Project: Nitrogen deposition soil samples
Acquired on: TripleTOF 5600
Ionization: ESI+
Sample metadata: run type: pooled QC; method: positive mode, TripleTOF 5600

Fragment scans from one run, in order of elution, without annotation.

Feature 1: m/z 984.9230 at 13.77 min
1. 384.3279  230
2. 385.3304  173
3. 386.3437  49
4. 401.3527  332
5. 402.3558  115
6. 403.3695  63
7. 665.5980  696
8. 666.5974  999
9. 667.6063  258
10. 683.6210  75
11. 684.6094  107
12. 948.8557  85
13. 948.8954  37
14. 949.8611  62
15. 966.8250  80
16. 966.8713  269
17. 966.9613  27
18. 967.8847  524

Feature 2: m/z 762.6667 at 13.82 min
1. 384.3255  92
2. 385.3297  172
3. 386.3326  105
4. 401.3557  106
5. 402.3578  145
6. 403.3588  100
7. 663.6405  20
8. 665.5959  26
9. 665.6182  21
10. 666.5782  47
11. 666.6046  104
12. 667.5989  999
13. 681.5940  46
14. 685.6132  168
15. 702.6274  37
16. 703.6248  481
17. 745.3544  23
18. 745.3824  24

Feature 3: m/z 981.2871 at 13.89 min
1. 221.0827  191
2. 222.0808  122
3. 281.0544  361
4. 282.0514  138
5. 341.0180  180
6. 355.0767  97
7. 356.0695  97
8. 415.0143  84
9. 416.0349  209
10. 429.0973  319
11. 430.0800  106
12. 503.1026  173
13. 504.1022  161
14. 663.5900  238
15. 681.5993  214
16. 723.5774  83
17. 964.1965  127
18. 981.2989  999

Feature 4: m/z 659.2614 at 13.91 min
1. 105.0686  30
2. 359.3097  106
3. 360.2939  18
4. 375.3235  56
5. 376.3371  26
6. 386.3307  29
7. 386.3385  21
8. 387.3434  67
9. 403.3541  34
10. 404.3731  24
11. 455.1338  31
12. 545.1908  20
13. 601.2068  24
14. 641.5577  31
15. 641.5889  74
16. 642.5923  80
17. 642.6120  92
18. 659.2567  999

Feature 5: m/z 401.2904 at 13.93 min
1. 73.0299  16
2. 89.0604  18
3. 101.0601  6
4. 129.0590  8
5. 133.0858  13
6. 201.1096  6
7. 297.1677  14
8. 328.2175  20
9. 355.2102  111
10. 401.2863  999

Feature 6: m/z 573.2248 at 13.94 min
1. 45.0337  213
2. 89.0599  100
3. 133.0836  122
4. 556.4217  999

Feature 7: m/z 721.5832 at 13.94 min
1. 330.1753  12
2. 385.3315  21
3. 386.3305  46
4. 402.3557  37
5. 403.3586  37
6. 666.5978  69
7. 668.6020  157
8. 668.6326  26
9. 668.6558  9
10. 686.6142  24
11. 686.6414  18
12. 704.6003  9
13. 704.6224  64
14. 704.6474  53
15. 707.5978  685
16. 707.6722  9
17. 708.6269  18
18. 721.5815  999

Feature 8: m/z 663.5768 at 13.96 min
1. 100.1141  33
2. 364.3564  47
3. 381.3939  239
4. 395.1871  49
5. 439.1927  43
6. 439.2149  9
7. 495.2313  9
8. 495.2692  123
9. 551.3142  67
10. 551.3471  29
11. 607.4050  40
12. 645.6281  564
13. 645.6586  21
14. 663.5828  999

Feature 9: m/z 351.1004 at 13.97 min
1. 43.0226  52
2. 351.0953  999

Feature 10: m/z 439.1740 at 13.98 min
1. 80.0507  945
2. 90.9802  160
3. 105.0729  172
4. 133.0677  451
5. 276.2336  604
6. 318.2737  498
7. 354.1386  999
8. 360.3180  742
9. 360.3368  265
10. 371.1478  643

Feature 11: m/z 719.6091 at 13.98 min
1. 131.0877  18
2. 355.3080  44
3. 356.3088  29
4. 368.3144  12
5. 384.3251  161
6. 385.3279  198
7. 401.3522  139
8. 402.3557  184
9. 665.5997  24
10. 666.5995  999
11. 683.6089  16
12. 684.6016  322
13. 702.6174  652
14. 702.7000  11
15. 703.6180  17
16. 705.5865  71
17. 705.6280  109
18. 719.6104  599

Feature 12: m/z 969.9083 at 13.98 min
1. 384.3320  100
2. 384.3570  112
3. 385.3306  250
4. 387.3470  125
5. 401.3542  431
6. 402.3562  153
7. 403.3735  256
8. 404.3916  179
9. 666.5808  99
10. 666.6094  362
11. 667.5875  246
12. 667.6268  230
13. 668.6095  855
14. 668.6661  165
15. 669.6011  148
16. 719.6335  171
17. 952.8812  999
18. 969.9182  900

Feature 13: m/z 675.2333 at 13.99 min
1. 105.0741  29
2. 356.2903  20
3. 358.3120  88
4. 359.3067  61
5. 368.2932  61
6. 375.3436  69
7. 376.3350  62
8. 376.3595  7
9. 384.3253  35
10. 401.3426  71
11. 402.3526  39
12. 640.5788  498
13. 640.6249  86
14. 658.5941  155
15. 658.6312  46
16. 675.2310  999

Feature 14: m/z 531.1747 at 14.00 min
1. 395.1862  774
2. 531.1743  999

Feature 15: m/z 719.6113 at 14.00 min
1. 131.0875  10
2. 355.2973  23
3. 356.3076  19
4. 368.3056  13
5. 384.3239  151
6. 385.3286  323
7. 401.3517  143
8. 402.3560  207
9. 665.6013  19
10. 666.5995  999
11. 667.6044  12
12. 684.6067  248
13. 702.6195  512
14. 719.6077  413

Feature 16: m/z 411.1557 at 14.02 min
1. 45.0371  101
2. 80.9512  136
3. 217.0131  999
4. 353.1281  425
5. 353.1466  425

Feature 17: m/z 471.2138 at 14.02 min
1. 80.0508  999
2. 89.0606  767
3. 353.1374  763
4. 413.1838  825
5. 413.2025  413

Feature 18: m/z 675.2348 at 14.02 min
1. 105.0665  15
2. 122.0945  13
3. 257.1394  19
4. 358.3112  119
5. 359.3169  124
6. 376.3356  23
7. 384.3057  17
8. 384.3268  46
9. 385.3300  100
10. 401.3564  61
11. 402.3555  35
12. 617.2905  29
13. 639.5914  22
14. 640.5856  445
15. 658.4878  30
16. 658.5638  94
17. 658.6125  56
18. 675.2319  999

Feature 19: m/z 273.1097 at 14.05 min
1. 273.0978  151
2. 273.1071  121
3. 273.1336  242
4. 273.1678  999

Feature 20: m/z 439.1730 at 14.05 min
1. 80.0488  188
2. 105.0714  35
3. 134.0707  40
4. 164.0751  29
5. 245.1035  54
6. 276.2325  133
7. 318.2834  143
8. 354.1359  97
9. 360.3105  119
10. 360.3311  65
11. 371.1450  33
12. 439.1723  999

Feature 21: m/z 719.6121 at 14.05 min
1. 105.0720  16
2. 117.0705  10
3. 131.0848  18
4. 355.2983  29
5. 356.3016  17
6. 368.2980  10
7. 384.3284  238
8. 385.3301  287
9. 401.3526  135
10. 402.3548  210
11. 651.4271  11
12. 665.5933  34
13. 666.5972  999
14. 683.5939  12
15. 684.6149  187
16. 702.6197  530
17. 717.3210  11
18. 719.6103  556

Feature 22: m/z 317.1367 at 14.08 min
1. 112.8908  999

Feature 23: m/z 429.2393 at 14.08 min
1. 80.9478  161
2. 98.9208  267
3. 195.0391  999
4. 371.1520  689

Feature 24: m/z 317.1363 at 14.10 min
1. 69.0728  643
2. 112.8931  548
3. 166.8721  999
4. 245.1078  404
5. 264.2528  419

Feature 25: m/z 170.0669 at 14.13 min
1. 66.0208  114
2. 67.9393  13
3. 68.9840  999
4. 84.9599  19
5. 86.9937  300
6. 87.9711  19
7. 96.9370  26
8. 96.9899  16
9. 110.0088  203
10. 129.0387  28
11. 140.9185  12

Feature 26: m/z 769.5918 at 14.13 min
1. 84.9591  10
2. 96.9282  37
3. 140.9165  21
4. 214.9240  21
5. 441.3235  15
6. 455.3042  31
7. 459.8544  16
8. 467.8151  31
9. 609.4692  27
10. 701.5430  43
11. 703.5596  19
12. 719.5437  78
13. 721.3085  19
14. 721.5247  19
15. 721.5674  170
16. 723.5853  999
17. 723.6446  19
18. 769.5862  886

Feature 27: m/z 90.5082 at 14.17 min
1. 40.0200  29
2. 41.0292  60
3. 42.0374  14
4. 43.0219  12
5. 49.9889  46
6. 55.9383  16
7. 55.9798  14
8. 56.9672  90
9. 57.9360  999
10. 65.9633  15
11. 73.9324  16
12. 80.9428  16
13. 81.9359  25
14. 83.9374  153
15. 83.9995  20
16. 84.9439  36
17. 85.9411  23

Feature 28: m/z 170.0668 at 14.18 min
1. 55.9374  40
2. 56.9444  41
3. 56.9696  65
4. 66.0224  197
5. 67.9390  40
6. 68.9838  999
7. 71.9379  37
8. 82.0166  29
9. 83.9323  30
10. 84.9623  89
11. 86.9939  340
12. 87.9658  40
13. 93.0561  31
14. 96.9341  138
15. 96.9596  79
16. 110.0076  157
17. 128.9491  24
18. 129.0422  49

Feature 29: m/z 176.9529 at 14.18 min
1. 40.9734  82
2. 56.9677  48
3. 57.9400  47
4. 59.9317  39
5. 71.9542  48
6. 74.9317  22
7. 82.9787  15
8. 84.9606  999
9. 85.9409  21
10. 87.9380  38
11. 94.9003  583
12. 98.9595  67
13. 100.9557  20
14. 116.9734  18
15. 127.0046  25
16. 128.9660  19
17. 130.9626  19
18. 135.9263  252

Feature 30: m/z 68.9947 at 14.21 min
1. 40.0204  32
2. 41.0289  13
3. 43.0223  27
4. 55.9361  999
5. 56.9343  38

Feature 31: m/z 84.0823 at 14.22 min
1. 40.0218  48
2. 41.0315  41
3. 41.0431  257
4. 42.0381  999
5. 43.0583  153
6. 55.9395  29
7. 56.9706  57
8. 57.9379  654
9. 68.0510  16
10. 72.9331  11
11. 73.9323  33
12. 80.9456  17
13. 81.9373  17

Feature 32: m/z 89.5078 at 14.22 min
1. 43.0226  28
2. 55.9370  303
3. 68.9537  12
4. 68.9954  25
5. 71.9311  46
6. 72.9389  113
7. 77.9994  13
8. 80.9403  26
9. 81.9386  999
10. 82.9397  12
11. 82.9981  22

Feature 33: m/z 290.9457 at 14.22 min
1. 56.9668  36
2. 72.9422  31
3. 84.9606  598
4. 88.9548  11
5. 97.9727  36
6. 112.9020  253
7. 127.8811  74
8. 127.8894  54
9. 140.9143  14
10. 143.8646  29
11. 156.8896  999
12. 172.8605  71
13. 186.8976  416
14. 187.8958  66
15. 201.8887  51
16. 230.8910  489
17. 243.7989  19

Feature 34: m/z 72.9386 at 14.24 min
1. 41.0444  74
2. 42.0170  112
3. 43.0211  999
4. 45.0374  463
5. 49.9901  82
6. 53.0422  168
7. 55.0561  235
8. 55.9386  686
9. 63.9288  46
10. 72.9378  345

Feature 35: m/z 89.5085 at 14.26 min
1. 40.0210  12
2. 40.0317  12
3. 43.0254  16
4. 55.9361  373
5. 56.9364  16
6. 61.0279  21
7. 68.9950  42
8. 69.9390  46
9. 71.9296  42
10. 71.9333  17
11. 72.9378  115
12. 77.9972  12
13. 79.9440  32
14. 81.9384  999
15. 82.9382  72
16. 82.9958  46

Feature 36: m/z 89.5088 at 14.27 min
1. 42.0390  14
2. 43.0227  49
3. 55.9373  359
4. 68.9950  44
5. 69.9386  20
6. 71.9306  29
7. 72.9399  119
8. 79.9428  24
9. 81.9390  999
10. 82.9360  54
11. 82.9980  32

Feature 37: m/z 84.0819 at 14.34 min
1. 40.0222  13
2. 41.0423  353
3. 41.9102  23
4. 42.0375  999
5. 43.0580  134
6. 55.9343  11
7. 57.9369  139

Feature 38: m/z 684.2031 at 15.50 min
1. 73.0481  73
2. 147.0678  206
3. 207.0260  41
4. 207.0433  81
5. 221.0804  210
6. 266.9981  92
7. 281.0503  142
8. 341.0161  313
9. 355.0698  293
10. 429.0842  469
11. 429.1090  234
12. 684.2101  999

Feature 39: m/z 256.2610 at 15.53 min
1. 43.0588  20
2. 45.0352  82
3. 55.9336  23
4. 57.0734  103
5. 71.0836  51
6. 84.9659  112
7. 89.0608  86
8. 116.1086  33
9. 136.9220  107
10. 195.9086  170
11. 256.2643  999
